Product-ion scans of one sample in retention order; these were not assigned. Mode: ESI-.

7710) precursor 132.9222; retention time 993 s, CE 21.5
mz	I(rel)
100.9321	61
115.9194	999
116.9197	48
132.9222	192

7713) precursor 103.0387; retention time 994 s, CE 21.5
mz	I(rel)
55.9455	103
57.0331	999
59.0487	177
100.9244	346
103.0389	157

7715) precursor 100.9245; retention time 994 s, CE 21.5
mz	I(rel)
83.0956	17
100.9245	999

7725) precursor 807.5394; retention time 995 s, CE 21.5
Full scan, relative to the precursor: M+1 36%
mz	I(rel)
68.9943	105
112.9842	999
255.2334	61
512.0886	63
661.8546	75
693.5453	648
747.5736	226

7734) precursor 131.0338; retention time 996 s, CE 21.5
mz	I(rel)
85.0644	149
87.0435	422
99.9242	666
103.1076	142
113.9249	999
114.9755	128
131.0339	252

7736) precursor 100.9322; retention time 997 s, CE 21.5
mz	I(rel)
59.9728	7
83.9292	10
100.9322	999

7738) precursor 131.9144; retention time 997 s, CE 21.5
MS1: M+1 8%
mz	I(rel)
99.9243	149
100.9321	54
115.9194	999

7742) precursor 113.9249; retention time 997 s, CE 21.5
mz	I(rel)
68.9942	862
69.9976	945
97.9299	105
113.9249	999

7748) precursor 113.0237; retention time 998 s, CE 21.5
mz	I(rel)
68.9942	999

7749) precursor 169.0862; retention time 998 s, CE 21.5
mz	I(rel)
81.9476	91
98.9835	105
125.0959	999
145.1086	107
159.9150	111
169.0855	394

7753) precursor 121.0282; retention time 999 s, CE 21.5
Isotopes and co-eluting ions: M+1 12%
mz	I(rel)
61.0795	33
69.8913	340
121.0281	999

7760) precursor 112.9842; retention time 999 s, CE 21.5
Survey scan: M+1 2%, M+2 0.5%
mz	I(rel)
68.9942	999
112.9842	103

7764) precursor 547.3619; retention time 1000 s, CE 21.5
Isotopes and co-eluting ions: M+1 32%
mz	I(rel)
68.9943	92
112.9842	999

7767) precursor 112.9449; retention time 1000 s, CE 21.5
mz	I(rel)
68.9942	999

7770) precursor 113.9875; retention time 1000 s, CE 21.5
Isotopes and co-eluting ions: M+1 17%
mz	I(rel)
68.9942	999
69.9976	930
97.9298	77
113.9876	203

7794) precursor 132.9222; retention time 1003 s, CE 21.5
mz	I(rel)
100.9323	61
115.9194	999
116.9198	57
132.9222	215

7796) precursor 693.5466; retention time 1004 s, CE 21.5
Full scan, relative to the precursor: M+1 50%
mz	I(rel)
77.0629	57
120.1032	38
132.1516	37
355.8140	48
359.1205	45
693.5466	999

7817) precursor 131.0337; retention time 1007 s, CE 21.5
mz	I(rel)
87.0436	717
99.9243	674
113.9249	999
131.0335	359

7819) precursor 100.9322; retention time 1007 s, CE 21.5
mz	I(rel)
99.9243	356
100.9245	448
100.9321	999
101.0229	22

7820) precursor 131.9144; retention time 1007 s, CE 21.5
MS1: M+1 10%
mz	I(rel)
99.9243	87
100.9321	63
115.9194	999

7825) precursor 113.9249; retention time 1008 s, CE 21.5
mz	I(rel)
68.9942	999
69.9976	975
97.9298	45
113.9249	548

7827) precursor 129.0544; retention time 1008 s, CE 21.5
mz	I(rel)
63.0148	633
78.0773	609
85.0282	999

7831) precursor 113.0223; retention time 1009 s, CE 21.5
mz	I(rel)
68.9942	999

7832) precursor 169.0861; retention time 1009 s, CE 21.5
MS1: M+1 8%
mz	I(rel)
59.0123	70
71.0487	70
85.9656	63
97.0652	74
103.0006	70
107.8712	73
125.0959	999
169.0860	320

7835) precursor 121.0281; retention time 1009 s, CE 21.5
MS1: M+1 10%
mz	I(rel)
89.9594	33
116.1069	45
121.0283	999

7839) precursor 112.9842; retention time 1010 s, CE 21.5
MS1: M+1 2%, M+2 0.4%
mz	I(rel)
68.9942	999
112.9842	94

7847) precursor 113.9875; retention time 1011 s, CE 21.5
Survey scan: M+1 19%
mz	I(rel)
68.9942	999
69.9976	810
70.8872	127
97.9298	52
113.9876	177

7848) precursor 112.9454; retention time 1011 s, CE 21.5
mz	I(rel)
68.9942	999

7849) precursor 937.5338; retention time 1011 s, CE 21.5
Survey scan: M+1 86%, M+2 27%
mz	I(rel)
235.1053	22
372.3656	23
541.2108	156
612.2142	27
833.9133	23
882.3561	28
891.5286	91
937.5344	999

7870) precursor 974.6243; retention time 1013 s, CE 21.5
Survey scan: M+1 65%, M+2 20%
mz	I(rel)
100.9322	181
115.9194	409
158.9745	999

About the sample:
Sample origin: Solanum lycopersicum
MS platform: Thermo Q Exactive Plus Orbitrap
Preparation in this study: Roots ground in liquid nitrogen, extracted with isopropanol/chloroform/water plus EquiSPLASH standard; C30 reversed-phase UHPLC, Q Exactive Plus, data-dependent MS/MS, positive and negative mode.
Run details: treatment: hypoxia (48 h waterlogging); material: roots; method: C30 reversed phase, negative mode; strain: Moneymaker; extract: isopropanol/chloroform/methanol lipid extraction
Dataset: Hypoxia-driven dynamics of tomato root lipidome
